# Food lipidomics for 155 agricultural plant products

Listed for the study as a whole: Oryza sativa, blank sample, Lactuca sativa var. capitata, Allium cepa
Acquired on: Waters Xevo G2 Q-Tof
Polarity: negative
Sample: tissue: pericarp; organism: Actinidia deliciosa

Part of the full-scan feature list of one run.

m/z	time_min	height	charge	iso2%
834.706	7.38	3.0e2	-	-
142.880	7.38	1.6e2	-	-
671.469	7.39	3.9e2	-	-
191.024	7.39	2.9e2	-	-
133.042	7.39	2.0e2	-	-
130.040	7.39	1.1e2	-	-
673.484	7.40	1.6e2	-	-
670.459	7.40	1.8e2	-	-
148.053	7.40	1.4e2	-	-
221.847	7.41	4.3e2	-	-
142.885	7.41	2.0e2	-	-
344.191	7.41	1.4e2	-	-
130.045	7.41	3.3e2	-	-
696.458	7.41	1.7e2	-	-
146.964	7.42	1.4e2	-	-
226.899	7.42	1.1e2	-	-
197.809	7.42	5.0e2	-	-
136.053	7.42	3.3e2	-	-
124.051	7.42	1.3e2	-	-
144.880	7.43	5.4e2	-	-
691.431	7.43	2.8e2	-	-
115.002	7.43	1.4e2	-	-
669.446	7.43	4.0e2	-	-
195.808	7.44	3.6e2	-	-
612.541	7.44	3.0e2	-	-
837.646	7.44	2.1e2	-	-
697.493	7.44	1.8e2	-	-
693.448	7.44	2.9e2	-	-
111.010	7.44	2.2e2	-	-
144.922	7.44	1.2e2	-	-
146.879	7.44	1.7e2	-	-
695.469	7.45	4.4e2	-	-
187.942	7.45	1.4e2	-	-
813.741	7.46	4.1e2	-	-
221.846	7.46	2.4e2	-	-
124.053	7.46	1.0e2	-	-
698.487	7.47	1.8e2	-	-
197.810	7.47	3.9e2	-	-
299.203	7.48	4.8e2	-	-
814.735	7.48	4.0e2	-	-
199.808	7.48	3.9e2	-	-
320.718	7.48	3.3e2	-	-
845.685	7.48	1.4e2	-	-
692.432	7.49	2.7e2	-	-
121.040	7.49	1.8e2	-	-
144.883	7.49	4.7e2	-	-
146.967	7.50	2.6e2	-	-
485.282	7.50	2.0e2	-	-
799.652	7.50	4.3e2	-	-
672.469	7.50	2.8e2	-	-
694.447	7.50	1.9e2	-	-
191.023	7.51	2.9e2	-	-
101.936	7.51	2.0e2	-	-
141.020	7.51	1.8e2	-	-
318.719	7.51	1.0e2	-	-
695.465	7.51	4.2e2	-	-
159.974	7.51	1.7e2	-	-
324.711	7.51	1.6e2	-	-
255.820	7.51	1.5e2	-	-
123.055	7.52	2.2e2	-	-
263.890	7.52	2.0e2	-	-
142.885	7.53	3.3e2	-	-
187.941	7.53	1.7e2	-	-
944.746	7.53	1.4e2	-	-
835.634	7.53	4.7e2	1	-
134.036	7.53	1.2e2	-	-
115.001	7.53	1.2e2	-	-
146.880	7.54	1.1e2	-	-
137.007	7.54	1.1e2	-	-
863.668	7.54	2.4e2	-	-
160.974	7.54	1.4e2	-	-
863.714	7.54	1.3e2	-	-
142.881	7.55	4.4e2	-	-
158.941	7.55	2.1e2	-	-
127.051	7.55	1.8e2	-	-
862.658	7.55	2.9e2	-	-
169.880	7.55	1.9e2	-	-
835.647	7.56	2.7e2	-	-
933.770	7.56	1.3e2	-	-
121.042	7.56	3.5e2	-	-
837.639	7.56	1.9e2	-	-
221.841	7.57	2.1e2	-	-
697.472	7.57	2.4e2	-	-
694.460	7.57	1.8e2	-	-
219.846	7.58	3.2e2	-	-
111.008	7.58	4.3e2	-	-
671.464	7.58	4.3e2	-	-
669.443	7.60	2.8e2	-	-
130.041	7.60	1.8e2	-	-
324.705	7.60	1.6e2	-	-
683.635	7.60	1.4e2	-	-
146.963	7.61	1.8e2	-	-
195.807	7.61	3.6e2	-	-
142.883	7.62	2.9e2	-	-
146.968	7.62	2.2e2	-	-
197.813	7.62	3.8e2	-	-
693.440	7.63	3.4e2	-	-
672.465	7.63	2.3e2	-	-
299.198	7.63	4.4e2	-	-
697.483	7.63	2.4e2	-	-
121.039	7.63	1.4e2	-	-
136.051	7.64	4.1e2	-	-
142.878	7.64	2.0e2	-	-
801.661	7.64	1.4e2	-	-
692.441	7.64	1.2e2	-	-
243.952	7.65	1.3e2	-	-
320.711	7.66	3.1e2	-	-
671.486	7.66	3.5e2	-	-
101.936	7.66	1.4e2	-	-
699.500	7.66	3.0e2	-	-
115.005	7.67	1.8e2	-	-
324.711	7.67	1.5e2	-	-
124.051	7.68	2.6e2	-	-
148.051	7.68	2.3e2	-	-
696.463	7.68	1.2e2	-	-
150.066	7.68	1.2e2	-	-
133.016	7.68	3.3e2	-	-
116.927	7.68	1.4e2	-	-
318.719	7.69	1.8e2	-	-
1083.837	7.69	1.7e2	1	-
669.452	7.69	3.8e2	-	-
101.930	7.69	2.1e2	-	-
697.480	7.69	4.0e2	-	-
146.879	7.69	2.9e2	-	-
695.471	7.70	3.2e2	-	-
257.816	7.70	1.4e2	-	-
106.039	7.71	1.6e2	-	-
221.842	7.72	3.4e2	-	-
691.450	7.73	1.3e2	-	-
133.016	7.73	2.6e2	-	-
123.057	7.73	2.2e2	-	-
319.230	7.73	1.7e2	-	-
947.802	7.74	2.2e2	-	-
160.975	7.74	2.2e2	-	-
130.038	7.74	2.0e2	-	-
121.042	7.74	2.8e2	-	-
862.744	7.74	2.8e2	-	-
197.814	7.74	4.0e2	-	-
494.112	7.74	1.2e2	-	-
111.010	7.74	1.2e2	-	-
322.715	7.75	3.0e2	-	-
116.928	7.75	2.7e2	-	-
473.405	7.75	2.6e2	-	-
473.393	7.76	1.6e2	-	-
957.774	7.76	1.9e2	-	-
221.846	7.76	1.9e2	-	-
671.465	7.77	4.8e2	-	-
669.434	7.77	4.1e2	-	-
693.455	7.77	4.1e2	-	-
106.043	7.77	1.6e2	-	-
137.033	7.78	2.2e2	-	-
699.495	7.78	1.9e2	-	-
171.065	7.78	1.3e2	-	-
669.448	7.78	3.6e2	1	-
691.436	7.78	2.1e2	-	-
698.491	7.78	2.1e2	-	-
101.933	7.79	2.4e2	-	-
139.008	7.79	1.2e2	-	-
150.067	7.79	2.3e2	-	-
133.013	7.79	2.8e2	-	-
195.811	7.80	5.0e2	-	-
861.747	7.80	3.0e2	-	-
861.738	7.80	2.4e2	-	-
842.778	7.81	3.2e2	-	-
144.881	7.81	4.7e2	-	-
847.676	7.81	3.5e2	-	-
672.471	7.81	3.3e2	-	-
199.798	7.81	2.1e2	-	-
187.940	7.81	1.6e2	-	-
134.036	7.81	3.3e2	-	-
1263.956	7.82	2.3e2	-	-
1003.850	7.82	1.1e2	-	-
837.639	7.82	4.0e2	-	-
320.714	7.82	3.1e2	-	-
997.783	7.82	2.0e2	-	-
839.649	7.83	3.2e2	-	-
669.453	7.83	2.9e2	-	-
195.814	7.83	4.7e2	-	-
146.965	7.83	3.2e2	-	-
144.056	7.83	2.7e2	-	-
1264.961	7.83	2.6e2	-	-
865.683	7.83	2.0e2	-	-
699.496	7.84	2.5e2	-	-
159.976	7.84	2.4e2	-	-
123.057	7.84	2.3e2	-	-
697.487	7.84	3.4e2	-	-
322.715	7.84	3.3e2	-	-
293.174	7.84	1.9e2	-	-
670.462	7.84	1.8e2	-	-
221.840	7.84	2.0e2	-	-
839.635	7.84	1.7e2	-	-
286.750	7.84	1.4e2	-	-
694.459	7.84	1.4e2	-	-
127.050	7.85	1.7e2	-	-
803.695	7.85	5.6e2	-	-
837.653	7.85	4.5e2	-	-
696.475	7.86	1.6e2	-	-
695.461	7.86	2.8e2	-	-
804.682	7.87	4.2e2	-	-
1289.969	7.87	2.0e2	-	-
751.634	7.87	2.9e2	-	-
133.011	7.87	2.8e2	-	-
535.552	7.87	2.0e2	-	-
324.714	7.88	4.4e2	-	-
693.449	7.88	2.1e2	-	-
142.883	7.88	3.8e2	-	-
320.719	7.88	2.3e2	-	-
182.840	7.88	1.8e2	-	-
111.009	7.89	2.9e2	-	-
219.845	7.90	4.5e2	-	-
133.015	7.90	3.1e2	-	-
180.861	7.90	1.8e2	-	-
697.475	7.90	1.6e2	-	-
195.813	7.90	3.3e2	-	-
344.191	7.90	1.3e2	-	-
671.457	7.91	3.5e2	1	-
199.805	7.91	3.3e2	-	-
162.893	7.92	1.7e2	-	-
143.953	7.92	1.4e2	-	-
318.710	7.92	1.8e2	-	-
485.283	7.92	1.4e2	-	-
201.957	7.93	1.3e2	-	-
300.207	7.93	2.5e2	-	-
133.038	7.93	1.4e2	-	-
670.460	7.93	1.3e2	-	-
322.719	7.94	3.8e2	-	-
691.439	7.94	1.2e2	-	-
221.847	7.94	2.5e2	-	-
199.802	7.94	1.9e2	-	-
696.463	7.94	2.0e2	-	-
320.715	7.95	3.3e2	-	-
697.476	7.95	2.6e2	-	-
693.440	7.95	4.4e2	-	-
144.884	7.95	2.6e2	-	-
255.823	7.97	2.1e2	-	-
695.472	7.98	2.7e2	-	-
693.454	7.98	2.6e2	-	-
164.838	7.98	1.0e2	-	-
133.015	7.98	2.0e2	-	-
711.666	7.99	4.3e2	-	-
713.684	7.99	1.9e2	-	-
243.897	7.99	1.4e2	-	-
967.783	7.99	2.4e2	-	-
432.623	7.99	1.4e2	-	-
968.808	8.00	2.5e2	-	-
148.052	8.00	1.4e2	-	-
669.456	8.00	3.8e2	-	-
697.488	8.00	3.3e2	-	-
127.049	8.00	1.6e2	-	-
136.052	8.01	2.6e2	-	-
672.470	8.02	1.2e2	-	-
133.010	8.02	3.9e2	-	-
320.716	8.02	2.6e2	-	-
671.457	8.03	3.2e2	-	-
697.478	8.03	1.3e2	-	-
197.809	8.03	4.3e2	-	-
322.715	8.03	2.7e2	-	-
705.681	8.03	2.7e2	-	-
106.040	8.03	2.0e2	-	-
111.007	8.04	3.5e2	-	-
109.047	8.04	2.5e2	-	-
133.014	8.04	1.4e2	-	-
148.050	8.04	1.3e2	-	-
134.032	8.04	1.2e2	-	-
711.672	8.04	1.1e2	-	-
288.753	8.05	1.0e2	-	-
783.725	8.05	4.8e2	-	-
197.812	8.06	4.1e2	-	-
138.020	8.06	1.1e2	-	-
159.978	8.06	2.4e2	-	-
121.041	8.06	1.7e2	-	-
706.690	8.06	1.7e2	-	-
144.881	8.07	3.7e2	-	-
134.896	8.07	2.4e2	-	-
146.964	8.07	2.4e2	-	-
671.470	8.08	3.2e2	-	-
101.934	8.08	2.8e2	-	-
195.807	8.08	2.3e2	-	-
124.049	8.08	1.4e2	-	-
875.754	8.08	2.4e2	-	-
487.417	8.09	3.0e2	-	-
1112.859	8.09	1.4e2	-	-
133.015	8.10	4.0e2	-	-
221.839	8.10	1.4e2	-	-
159.978	8.10	2.8e2	-	-
157.929	8.10	1.5e2	-	-
975.858	8.11	1.6e2	-	-
136.051	8.11	1.2e2	-	-
320.717	8.11	3.5e2	-	-
669.462	8.11	3.3e2	-	-
199.804	8.11	3.1e2	-	-
231.932	8.11	2.0e2	-	-
299.199	8.12	5.4e2	-	-
146.966	8.12	2.7e2	-	-
127.054	8.12	2.0e2	-	-
344.186	8.12	1.0e2	-	-
322.716	8.13	3.2e2	-	-
890.764	8.14	3.5e2	-	-
695.460	8.14	4.0e2	-	-
693.455	8.14	3.7e2	-	-
324.707	8.14	2.1e2	-	-
133.012	8.14	1.8e2	-	-
107.027	8.14	1.5e2	-	-
1003.840	8.14	1.3e2	-	-
293.175	8.14	2.7e2	-	-
221.844	8.14	2.6e2	-	-
123.055	8.14	2.3e2	-	-
691.434	8.15	1.7e2	-	-
195.812	8.15	4.4e2	-	-
134.892	8.15	2.0e2	-	-
187.945	8.15	1.8e2	-	-
122.040	8.15	1.1e2	-	-
119.946	8.16	1.1e2	-	-
133.015	8.16	3.6e2	-	-
870.800	8.16	3.2e2	-	-
148.049	8.16	2.2e2	-	-
200.862	8.16	1.4e2	-	-
144.924	8.16	1.1e2	-	-
133.041	8.16	1.3e2	-	-
130.041	8.17	1.8e2	-	-
869.794	8.17	5.5e2	-	-
255.825	8.17	1.9e2	-	-
107.022	8.18	1.1e2	-	-
127.055	8.19	1.4e2	-	-
106.040	8.19	1.1e2	-	-
320.715	8.19	3.0e2	-	-
136.050	8.19	2.8e2	-	-
1026.802	8.19	2.3e2	-	-
199.803	8.19	1.9e2	-	-
1025.824	8.19	2.7e2	-	-
261.896	8.19	1.1e2	-	-
101.938	8.19	1.0e2	-	-
889.773	8.20	3.8e2	-	-
318.718	8.20	1.6e2	-	-
322.714	8.20	4.3e2	-	-
144.880	8.20	3.6e2	-	-
221.844	8.20	2.5e2	-	-
200.857	8.21	1.1e2	-	-
148.054	8.21	1.9e2	-	-
324.714	8.21	1.3e2	-	-
182.836	8.22	3.8e2	-	-
671.471	8.22	3.8e2	-	-
134.035	8.22	2.1e2	-	-
146.960	8.22	1.6e2	-	-
902.765	8.22	1.2e2	-	-
320.719	8.22	3.2e2	-	-
146.968	8.22	2.6e2	-	-
670.458	8.22	1.3e2	-	-
734.475	8.22	1.2e2	-	-
124.055	8.23	1.1e2	-	-
191.021	8.23	3.6e2	-	-
121.037	8.23	1.9e2	-	-
137.009	8.24	2.6e2	-	-
134.897	8.24	1.4e2	-	-
197.810	8.24	3.3e2	-	-
693.445	8.24	2.5e2	-	-
695.456	8.24	4.0e2	-	-
221.842	8.24	3.4e2	-	-
698.487	8.24	1.2e2	-	-
144.884	8.25	3.4e2	-	-
101.933	8.25	3.2e2	-	-
324.709	8.25	1.8e2	-	-
320.716	8.25	3.0e2	-	-
159.974	8.25	2.0e2	-	-
102.931	8.25	1.7e2	-	-
111.006	8.26	2.6e2	-	-
191.017	8.26	4.0e2	-	-
697.482	8.26	1.5e2	-	-
123.053	8.27	2.2e2	-	-
133.009	8.27	1.3e2	-	-
133.013	8.27	2.6e2	-	-
697.468	8.28	4.0e2	-	-
148.055	8.28	2.2e2	-	-
257.821	8.28	2.0e2	-	-
261.888	8.29	2.3e2	-	-
115.002	8.29	2.0e2	-	-
137.033	8.29	1.6e2	-	-
142.880	8.29	3.0e2	-	-
142.883	8.30	2.9e2	-	-
191.014	8.30	2.4e2	-	-
107.024	8.30	1.2e2	-	-
219.845	8.30	4.0e2	-	-
669.441	8.30	3.5e2	-	-
199.804	8.30	3.0e2	-	-
695.462	8.30	2.2e2	-	-
146.878	8.31	1.1e2	-	-
293.174	8.32	2.0e2	-	-
919.781	8.33	4.3e2	-	-
672.476	8.33	1.9e2	-	-
195.809	8.33	4.2e2	-	-
671.463	8.33	4.0e2	-	-
221.838	8.33	1.7e2	-	-
136.051	8.34	1.8e2	-	-
243.899	8.34	3.1e2	-	-
865.811	8.34	1.0e2	-	-
197.810	8.35	5.6e2	-	-
195.818	8.35	2.3e2	-	-
694.442	8.35	1.4e2	-	-
320.714	8.35	3.1e2	-	-
162.835	8.35	1.2e2	-	-
